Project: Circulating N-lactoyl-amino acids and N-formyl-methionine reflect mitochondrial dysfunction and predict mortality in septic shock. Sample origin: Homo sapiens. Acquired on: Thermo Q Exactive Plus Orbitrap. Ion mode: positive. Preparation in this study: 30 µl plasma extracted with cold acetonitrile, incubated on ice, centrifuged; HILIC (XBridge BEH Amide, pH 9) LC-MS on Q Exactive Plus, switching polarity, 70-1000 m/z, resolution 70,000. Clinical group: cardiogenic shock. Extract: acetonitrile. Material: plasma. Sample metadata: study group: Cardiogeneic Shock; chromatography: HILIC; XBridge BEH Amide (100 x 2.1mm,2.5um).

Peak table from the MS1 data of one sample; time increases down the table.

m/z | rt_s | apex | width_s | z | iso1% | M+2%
75.055 | 486 | 4.9e5 | 9 | - | - | -
155.079 | 486 | 4.1e5 | 27 | 1 | 8 | -
124.087 | 486 | 2.2e5 | 10 | - | - | -
349.230 | 486 | 1.3e5 | 11 | - | - | -
157.108 | 486 | 1.3e5 | 12 | - | - | -
133.092 | 486 | 6.1e4 | 16 | - | - | -
123.594 | 486 | 5.7e4 | 7 | - | - | -
176.116 | 487 | 1.4e6 | 17 | 1 | 6 | -
246.181 | 487 | 1.3e6 | 6 | 1 | 12 | -
191.139 | 487 | 1.3e6 | 12 | 1 | 7 | -
70.065 | 487 | 5.7e5 | 20 | - | - | -
252.134 | 487 | 4.1e5 | 10 | 1 | 14 | -
116.090 | 487 | 1.8e5 | 40 | - | - | -
85.076 | 487 | 1.4e5 | 20 | - | - | -
275.038 | 487 | 8.9e4 | 22 | - | - | -
116.066 | 487 | 8.3e4 | 11 | - | - | -
129.114 | 487 | 5.6e4 | 10 | - | - | -
80.050 | 489 | 3.4e5 | 11 | - | - | -
116.075 | 489 | 9.2e4 | 39 | - | - | -
116.107 | 489 | 8.5e4 | 17 | - | - | -
98.060 | 489 | 7.8e4 | 52 | - | - | -
85.065 | 489 | 7.2e4 | 19 | - | - | -
117.102 | 489 | 7.2e4 | 24 | - | - | -
118.075 | 489 | 6.5e4 | 27 | - | - | -
114.103 | 489 | 6.2e4 | 16 | - | - | -
129.102 | 490 | 4.7e5 | 7 | 1 | 7 | 28
98.096 | 490 | 1.2e5 | 10 | - | - | -
74.024 | 490 | 1.0e5 | 16 | - | - | -
147.118 | 490 | 1.0e5 | 15 | - | - | -
175.195 | 490 | 9.5e4 | 14 | - | - | -
133.102 | 490 | 8.7e4 | 39 | - | - | -
99.092 | 491 | 2.7e5 | 9 | - | - | -
289.053 | 491 | 2.3e5 | 19 | - | - | -
359.164 | 491 | 1.7e5 | 11 | - | - | -
207.051 | 491 | 1.6e5 | 15 | - | - | -
311.035 | 491 | 1.6e5 | 17 | - | - | -
97.076 | 491 | 1.3e5 | 46 | - | - | -
345.149 | 491 | 9.1e4 | 15 | - | - | -
327.008 | 491 | 8.5e4 | 24 | - | - | -
337.182 | 491 | 6.2e4 | 9 | - | - | -
101.107 | 491 | 6.1e4 | 17 | - | - | -
191.077 | 492 | 1.3e6 | 16 | 1 | 6 | -
117.074 | 492 | 7.6e5 | 36 | 1 | 2 | -
134.101 | 492 | 7.5e5 | 39 | - | - | -
102.091 | 492 | 6.9e5 | 22 | 1 | 6 | -
114.091 | 492 | 5.1e5 | 83 | - | - | -
185.069 | 492 | 2.3e5 | 14 | - | - | -
190.157 | 492 | 1.7e5 | 10 | - | - | -
171.053 | 492 | 1.2e5 | 19 | - | - | -
293.218 | 492 | 1.1e5 | 10 | - | - | -
183.110 | 492 | 1.1e5 | 10 | - | - | -
152.071 | 492 | 1.1e5 | 9 | - | - | -
492.114 | 492 | 1.1e5 | 21 | - | - | -
279.203 | 492 | 1.0e5 | 12 | - | - | -
514.096 | 492 | 9.5e4 | 21 | - | - | -
273.080 | 492 | 8.9e4 | 22 | - | - | -
477.150 | 492 | 5.8e4 | 15 | - | - | -
536.078 | 492 | 5.6e4 | 22 | - | - | -
128.071 | 494 | 2.7e5 | 34 | - | - | -
144.982 | 494 | 2.6e5 | 279 | - | - | -
144.138 | 494 | 9.0e4 | 10 | - | - | -
260.197 | 495 | 5.1e5 | 10 | 1 | 14 | -
116.067 | 495 | 8.0e4 | 15 | - | - | -
179.128 | 496 | 2.8e5 | 10 | 2 | 18 | -
357.249 | 496 | 2.0e5 | 12 | 1 | 26 | -
231.069 | 496 | 8.6e4 | 24 | - | - | -
255.145 | 497 | 6.7e4 | 9 | - | - | -
135.101 | 498 | 6.6e4 | 40 | - | - | -
143.118 | 500 | 6.1e4 | 16 | - | - | -
126.091 | 501 | 8.3e4 | 13 | - | - | -
133.092 | 503 | 8.1e4 | 20 | - | - | -
116.067 | 505 | 6.2e4 | 28 | - | - | -
124.087 | 506 | 2.1e5 | 123 | - | - | -
132.077 | 507 | 7.4e4 | 10 | - | - | -
309.166 | 509 | 7.0e4 | 32 | - | - | -
163.108 | 511 | 5.5e4 | 39 | - | - | -
128.954 | 512 | 7.1e5 | 13 | - | - | -
186.912 | 512 | 8.3e4 | 199 | - | - | -
130.123 | 515 | 5.6e4 | 13 | - | - | -
128.954 | 516 | 7.3e5 | 18 | - | - | -
246.181 | 516 | 8.1e4 | 12 | - | - | -
132.077 | 518 | 7.5e4 | 5 | - | - | -
132.077 | 524 | 7.0e4 | 6 | - | - | -
122.081 | 525 | 1.4e6 | 136 | - | - | -
88.076 | 525 | 5.5e5 | 134 | - | - | -
146.980 | 525 | 1.2e5 | 261 | - | - | -
298.187 | 528 | 5.5e5 | 14 | 1 | 13 | -
189.087 | 528 | 1.3e5 | 74 | - | - | -
132.077 | 529 | 6.9e4 | 6 | - | - | -
325.161 | 529 | 5.8e4 | 22 | - | - | -
75.055 | 530 | 5.3e5 | 196 | 1 | 3 | -
89.035 | 534 | 1.2e5 | 482 | - | - | -
132.077 | 534 | 5.8e4 | 6 | - | - | -
128.954 | 535 | 6.2e5 | 28 | - | - | -
177.087 | 535 | 3.4e5 | 108 | - | - | -
331.054 | 535 | 2.8e5 | 69 | - | - | -
465.968 | 535 | 1.9e5 | 60 | - | - | -
302.020 | 535 | 1.1e5 | 63 | 1 | 14 | -
405.947 | 535 | 1.0e5 | 69 | - | - | -
99.067 | 535 | 7.6e4 | 362 | - | - | -
98.071 | 535 | 7.0e4 | 334 | - | - | -
712.993 | 535 | 5.8e4 | 53 | - | - | -
324.002 | 537 | 6.9e4 | 56 | - | - | -
159.149 | 540 | 3.0e5 | 29 | 1 | 9 | -
347.012 | 540 | 2.8e5 | 61 | - | - | -
315.065 | 540 | 6.2e4 | 54 | - | - | -
471.976 | 540 | 5.5e4 | 73 | - | - | -
235.093 | 548 | 5.9e5 | 65 | - | - | -
368.994 | 548 | 8.8e4 | 56 | - | - | -
315.099 | 548 | 6.9e4 | 68 | - | - | -
443.986 | 553 | 1.4e5 | 69 | 1 | 15 | -
363.036 | 553 | 5.8e4 | 69 | - | - | -
367.991 | 555 | 8.1e5 | 68 | - | - | -
142.948 | 555 | 5.9e5 | 15 | - | - | -
104.071 | 555 | 3.9e5 | 416 | - | - | -
389.973 | 555 | 3.6e5 | 71 | - | - | -
344.014 | 555 | 1.6e5 | 67 | - | - | -
214.032 | 555 | 1.4e5 | 97 | - | - | -
383.965 | 555 | 1.1e5 | 65 | - | - | -
487.950 | 556 | 1.3e5 | 73 | - | - | -
509.933 | 556 | 6.0e4 | 77 | - | - | -
147.113 | 561 | 8.5e5 | 17 | - | - | -
147.077 | 561 | 6.5e5 | 53 | - | - | -
128.954 | 567 | 6.3e5 | 9 | - | - | -
118.086 | 573 | 1.4e6 | 9 | - | - | -
142.948 | 575 | 6.4e5 | 19 | - | - | -
116.071 | 582 | 1.3e6 | 12 | - | - | -
175.119 | 582 | 1.3e6 | 10 | - | - | -
118.086 | 583 | 1.4e6 | 12 | - | - | -
142.948 | 583 | 7.0e5 | 12 | - | - | -
128.954 | 583 | 6.9e5 | 21 | - | - | -
116.071 | 593 | 1.1e6 | 36 | - | - | -
175.119 | 593 | 1.1e6 | 8 | - | - | -
158.922 | 595 | 8.5e4 | 298 | - | - | -
142.948 | 596 | 7.0e5 | 23 | - | - | -
147.113 | 596 | 5.9e5 | 21 | - | - | -
262.907 | 596 | 1.1e5 | 249 | - | - | -
118.086 | 605 | 1.4e6 | 36 | - | - | -
175.119 | 615 | 7.9e5 | 8 | - | - | -
156.077 | 619 | 5.3e5 | 13 | - | - | -
142.948 | 621 | 6.9e5 | 13 | - | - | -
170.092 | 624 | 6.2e5 | 5 | - | - | -
339.038 | 626 | 1.1e5 | 194 | - | - | -
242.907 | 626 | 8.3e4 | 207 | - | - | -
156.077 | 630 | 4.8e5 | 18 | - | - | -
122.081 | 631 | 1.1e6 | 61 | - | - | -
116.071 | 631 | 7.8e5 | 106 | - | - | -
133.097 | 631 | 7.2e5 | 80 | - | - | -
142.948 | 631 | 6.8e5 | 27 | - | - | -
170.092 | 631 | 5.7e5 | 110 | - | - | -
147.113 | 631 | 4.8e5 | 55 | - | - | -
114.066 | 631 | 2.4e5 | 7 | - | - | -
128.954 | 638 | 7.6e5 | 148 | - | - | -
168.946 | 638 | 5.6e4 | 226 | - | - | -
236.899 | 638 | 5.5e4 | 213 | - | - | -
114.066 | 649 | 2.6e5 | 46 | - | - | -
142.948 | 656 | 6.7e5 | 7 | - | - | -
300.892 | 669 | 8.8e4 | 213 | - | - | -
118.086 | 676 | 1.4e6 | 97 | - | - | -
142.948 | 676 | 6.9e5 | 18 | - | - | -
156.077 | 676 | 3.8e5 | 24 | - | - | -
340.884 | 677 | 5.3e4 | 200 | - | - | -
142.948 | 682 | 6.7e5 | 9 | - | - | -
122.081 | 691 | 9.6e5 | 104 | - | - | -
142.948 | 691 | 6.5e5 | 24 | - | - | -
220.925 | 691 | 3.0e5 | 242 | - | - | -
298.903 | 691 | 5.5e4 | 248 | - | - | -
114.066 | 700 | 2.4e5 | 33 | 1 | 5 | -
142.948 | 719 | 6.1e5 | 10 | - | - | -
114.066 | 727 | 2.3e5 | 12 | - | - | -
142.948 | 729 | 5.4e5 | 70 | - | - | -
188.176 | 736 | 1.2e5 | 54 | - | - | -
114.066 | 738 | 2.0e5 | 5 | - | - | -
114.066 | 750 | 2.2e5 | 15 | - | - | -
215.016 | 754 | 3.1e5 | 176 | 1 | 7 | -
276.921 | 761 | 5.5e4 | 222 | - | - | -
368.999 | 769 | 9.3e4 | 140 | - | - | -
347.017 | 775 | 2.0e5 | 131 | - | - | -
114.066 | 777 | 2.1e5 | 37 | - | - | -
210.061 | 790 | 5.9e4 | 87 | - | - | -
118.050 | 790 | 5.6e4 | 117 | - | - | -
122.081 | 795 | 9.1e5 | 5 | - | - | -
119.086 | 797 | 1.8e5 | 153 | - | - | -
203.053 | 797 | 8.0e4 | 94 | - | - | -
114.066 | 806 | 2.0e5 | 9 | - | - | -
135.081 | 807 | 2.0e5 | 162 | - | - | -
176.962 | 807 | 1.8e5 | 132 | - | - | -
214.090 | 810 | 2.8e5 | 104 | 1 | 12 | 6
198.944 | 810 | 1.9e5 | 131 | - | - | -
144.066 | 810 | 7.6e4 | 254 | - | - | -
180.087 | 811 | 9.9e4 | 152 | - | - | -
290.906 | 811 | 8.1e4 | 77 | - | - | -
74.060 | 814 | 1.8e5 | 389 | - | - | -
122.081 | 816 | 1.1e6 | 24 | - | - | -
132.075 | 816 | 5.4e4 | 142 | - | - | -
84.044 | 824 | 3.4e5 | 186 | - | - | -
126.055 | 824 | 1.3e5 | 166 | - | - | -
100.039 | 824 | 7.9e4 | 230 | - | - | -
114.066 | 826 | 2.1e5 | 28 | - | - | -
224.965 | 826 | 1.1e5 | 67 | - | - | -
124.039 | 826 | 7.2e4 | 229 | - | - | -
106.068 | 826 | 7.2e4 | 173 | - | - | -
122.081 | 830 | 1.1e6 | 13 | - | - | -
210.988 | 831 | 6.7e4 | 77 | - | - | -
209.990 | 839 | 9.7e4 | 75 | 1 | 14 | -
161.024 | 840 | 3.5e5 | 65 | - | - | -
168.998 | 840 | 9.3e4 | 62 | - | - | -
208.991 | 841 | 9.6e5 | 77 | 1 | 2 | 1
254.975 | 841 | 2.9e5 | 77 | - | - | -
274.932 | 841 | 1.2e5 | 67 | - | - | -
108.044 | 841 | 5.8e4 | 153 | - | - | -
316.979 | 841 | 5.3e4 | 110 | - | - | -
199.009 | 843 | 1.1e5 | 66 | - | - | -
88.058 | 844 | 9.9e4 | 109 | - | - | -
239.001 | 845 | 1.1e6 | 78 | - | - | -
318.939 | 845 | 1.5e5 | 66 | 1 | 16 | -
240.000 | 845 | 1.0e5 | 75 | - | - | -
240.998 | 845 | 8.6e4 | 67 | - | - | -
174.973 | 845 | 8.2e4 | 66 | - | - | -
313.983 | 847 | 1.3e5 | 58 | 1 | 19 | -
317.172 | 847 | 5.8e4 | 11 | - | - | -
295.191 | 848 | 1.4e5 | 5 | - | - | -
340.248 | 848 | 5.9e4 | 7 | - | - | -
118.086 | 849 | 1.4e6 | 177 | - | - | -
231.066 | 849 | 3.0e5 | 53 | 1 | 5 | -
191.073 | 849 | 2.6e5 | 46 | 1 | 8 | -
165.021 | 849 | 1.2e5 | 34 | - | - | -
167.037 | 849 | 8.2e4 | 20 | - | - | -
259.061 | 849 | 7.9e4 | 84 | - | - | -
245.024 | 849 | 5.5e4 | 45 | - | - | -
194.118 | 851 | 4.4e5 | 14 | 1 | 12 | -
229.050 | 851 | 3.6e5 | 25 | 1 | 7 | -
189.058 | 851 | 2.8e5 | 26 | 1 | 6 | -
157.975 | 851 | 1.5e5 | 73 | - | - | -
382.200 | 851 | 1.2e5 | 55 | 1 | 19 | -
409.200 | 851 | 9.8e4 | 31 | 1 | 21 | -
134.118 | 851 | 9.5e4 | 31 | - | - | -
338.163 | 851 | 8.6e4 | 44 | - | - | -
155.974 | 852 | 3.1e5 | 9 | - | - | -
173.985 | 852 | 1.2e5 | 8 | - | - | -
175.985 | 852 | 1.1e5 | 75 | - | - | -
159.970 | 852 | 6.0e4 | 55 | - | - | -
199.001 | 853 | 2.8e5 | 14 | 1 | 7 | 41
197.001 | 853 | 2.1e5 | 9 | - | - | -
185.081 | 853 | 7.7e4 | 13 | - | - | -
299.258 | 853 | 6.3e4 | 5 | - | - | -
172.133 | 855 | 1.5e5 | 9 | - | - | -
217.107 | 855 | 1.0e5 | 10 | - | - | -
223.064 | 855 | 6.7e4 | 8 | - | - | -
276.196 | 856 | 1.4e6 | 7 | 1 | 20 | -
339.264 | 856 | 3.4e5 | 7 | 1 | 22 | -
122.071 | 856 | 2.2e5 | 12 | - | - | -
316.188 | 856 | 1.3e5 | 7 | - | - | -
108.056 | 856 | 7.4e4 | 12 | - | - | -
109.101 | 856 | 6.5e4 | 13 | - | - | -
220.133 | 856 | 6.4e4 | 7 | - | - | -
186.149 | 856 | 5.4e4 | 8 | - | - | -
120.056 | 857 | 2.4e5 | 14 | 1 | 7 | -
327.008 | 857 | 1.4e5 | 7 | - | - | -
329.005 | 857 | 1.4e5 | 8 | - | - | -
214.180 | 857 | 1.3e5 | 7 | - | - | -
200.165 | 857 | 9.8e4 | 7 | - | - | -
137.071 | 857 | 9.7e4 | 18 | - | - | -
174.078 | 857 | 9.0e4 | 12 | - | - | -
126.066 | 857 | 8.4e4 | 63 | - | - | -
149.082 | 857 | 7.0e4 | 14 | - | - | -
173.082 | 857 | 6.9e4 | 9 | - | - | -
294.207 | 857 | 6.8e4 | 7 | - | - | -
163.075 | 857 | 5.7e4 | 7 | - | - | -
135.067 | 857 | 5.3e4 | 16 | - | - | -
149.024 | 858 | 5.2e5 | 10 | 1 | 8 | -
228.196 | 858 | 3.4e5 | 7 | 1 | 14 | -
279.159 | 858 | 2.5e5 | 8 | 1 | 17 | -
134.071 | 858 | 1.4e5 | 16 | - | - | -
205.086 | 858 | 1.3e5 | 12 | - | - | -
432.238 | 858 | 1.2e5 | 7 | - | - | -
288.253 | 858 | 1.2e5 | 9 | 1 | 16 | -
415.212 | 858 | 1.2e5 | 8 | 1 | 33 | -
128.107 | 858 | 9.6e4 | 96 | - | - | -
399.251 | 858 | 9.1e4 | 7 | - | - | -
143.118 | 858 | 7.8e4 | 10 | - | - | -
158.154 | 858 | 6.7e4 | 8 | - | - | -
460.269 | 858 | 6.5e4 | 8 | - | - | -
179.118 | 858 | 5.7e4 | 9 | - | - | -
473.265 | 858 | 5.7e4 | 7 | - | - | -
136.087 | 858 | 5.5e4 | 13 | - | - | -
273.254 | 858 | 5.4e4 | 5 | - | - | -
91.054 | 860 | 1.9e5 | 13 | - | - | -
314.147 | 860 | 9.8e4 | 10 | - | - | -
358.201 | 860 | 7.7e4 | 9 | - | - | -
258.243 | 860 | 6.8e4 | 8 | - | - | -
262.238 | 861 | 1.0e5 | 9 | - | - | -
290.269 | 862 | 7.8e5 | 9 | 1 | 16 | -
256.264 | 862 | 1.2e5 | 8 | 1 | 17 | -
282.279 | 862 | 9.9e4 | 8 | - | - | -
318.300 | 862 | 7.1e4 | 9 | - | - | -
125.107 | 865 | 1.7e5 | 8 | - | - | -
297.022 | 865 | 5.9e4 | 88 | - | - | -
142.123 | 868 | 1.1e5 | 20 | - | - | -
258.279 | 868 | 1.0e5 | 9 | 1 | 17 | -
172.170 | 868 | 5.6e4 | 7 | - | - | -
122.097 | 869 | 7.3e5 | 7 | 1 | 8 | -
263.056 | 869 | 1.3e5 | 129 | - | - | -
188.176 | 869 | 1.2e5 | 44 | - | - | -
144.928 | 869 | 9.9e4 | 29 | - | - | -
331.045 | 869 | 9.3e4 | 36 | - | - | -
274.274 | 872 | 1.2e5 | 7 | - | - | -
246.243 | 873 | 2.6e5 | 7 | 1 | 14 | -
339.038 | 874 | 1.1e5 | 46 | - | - | -
218.212 | 875 | 5.5e4 | 8 | - | - | -
139.123 | 877 | 1.1e5 | 8 | - | - | -
261.077 | 879 | 8.2e4 | 65 | - | - | -
281.048 | 881 | 2.5e5 | 63 | - | - | -
304.300 | 881 | 2.2e5 | 8 | 1 | 22 | -
346.310 | 881 | 1.3e5 | 6 | 1 | 23 | -
263.038 | 881 | 9.8e4 | 63 | - | - | -
330.098 | 881 | 8.2e4 | 73 | - | - | -
223.045 | 881 | 7.6e4 | 63 | - | - | -
375.098 | 881 | 6.4e4 | 70 | - | - | -
348.326 | 882 | 1.5e5 | 6 | 1 | 21 | -
224.095 | 882 | 1.2e5 | 55 | - | - | -
430.162 | 882 | 1.2e5 | 113 | 1 | 21 | -
315.080 | 883 | 2.0e5 | 27 | - | - | -
289.071 | 883 | 1.2e5 | 57 | - | - | -
396.916 | 883 | 1.1e5 | 49 | 1 | 26 | 16
315.067 | 883 | 9.7e4 | 39 | - | - | -
293.098 | 883 | 6.0e4 | 33 | - | - | -
242.284 | 883 | 5.7e4 | 5 | - | - | -
230.248 | 885 | 4.7e5 | 6 | 1 | 16 | -
235.093 | 885 | 5.4e4 | 27 | - | - | -
359.124 | 886 | 2.8e5 | 68 | 1 | 14 | -
391.961 | 886 | 1.0e5 | 51 | - | - | -
202.217 | 887 | 1.4e5 | 8 | - | - | -
75.055 | 892 | 6.4e5 | 239 | - | - | -
191.154 | 896 | 1.6e5 | 17 | 1 | 14 | -
165.139 | 897 | 8.4e4 | 10 | - | - | -
88.076 | 899 | 1.1e6 | 59 | - | - | -
120.081 | 901 | 2.3e5 | 12 | 1 | 9 | -
177.139 | 901 | 2.1e5 | 10 | 1 | 13 | -
137.107 | 903 | 3.1e5 | 12 | 1 | 8 | -
136.112 | 908 | 5.8e4 | 7 | - | - | -
122.081 | 922 | 6.7e5 | 11 | - | - | -
100.112 | 922 | 4.3e5 | 39 | - | - | -
118.123 | 922 | 3.9e5 | 38 | - | - | -
